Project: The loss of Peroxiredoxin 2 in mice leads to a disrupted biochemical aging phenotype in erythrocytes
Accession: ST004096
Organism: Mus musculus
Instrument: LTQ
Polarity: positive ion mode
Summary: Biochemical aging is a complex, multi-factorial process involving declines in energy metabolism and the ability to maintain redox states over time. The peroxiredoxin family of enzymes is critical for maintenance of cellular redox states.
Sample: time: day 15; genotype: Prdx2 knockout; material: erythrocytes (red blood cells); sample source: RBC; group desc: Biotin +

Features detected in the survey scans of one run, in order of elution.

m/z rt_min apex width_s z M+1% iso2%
376.3 6.00 9.9e3 5 - - -
794.4 6.01 6.9e4 2 1 59 -
797.4 6.01 6.8e4 2 1 47 -
524.1 6.01 6.1e4 3 - - -
181.2 6.01 5.5e4 1 - - -
603.4 6.01 4.9e4 2 1 20 -
528.2 6.01 4.7e4 4 - - -
622.4 6.01 3.1e4 3 - - -
858.2 6.01 3.0e4 2 - - -
611.7 6.01 2.7e4 2 - - -
987.4 6.01 2.3e4 4 - - -
955.4 6.01 1.6e4 4 - - -
663.2 6.01 1.6e4 4 - - -
430.2 6.01 1.4e4 4 - - -
467.2 6.01 1.2e4 5 - - -
503.3 6.02 5.0e4 2 1 26 -
507.5 6.02 3.8e4 2 - - -
529.2 6.02 3.5e4 2 - - -
831.4 6.02 2.9e4 4 - - -
531.1 6.02 2.2e4 2 - - -
621.6 6.02 1.9e4 2 - - -
874.0 6.02 1.9e4 2 - - -
494.4 6.02 1.5e4 5 - - -
752.6 6.02 1.4e4 4 - - -
696.5 6.02 1.2e4 5 - - -
332.0 6.02 1.2e4 2 - - -
857.5 6.02 1.0e4 2 - - -
574.6 6.02 9.8e3 4 - - -
834.8 6.02 3.3e4 2 - - -
523.3 6.02 2.6e4 3 - - -
240.3 6.02 1.5e4 5 - - -
547.3 6.02 1.2e4 4 - - -
480.5 6.02 1.1e4 2 - - -
303.6 6.03 1.7e4 5 - - -
914.5 6.03 1.2e4 2 - - -
431.0 6.03 1.2e4 2 - - -
955.0 6.03 1.0e4 6 - - -
512.2 6.04 1.6e4 2 - - -
844.0 6.04 2.7e4 4 1 81 -
842.0 6.04 2.7e4 4 - - -
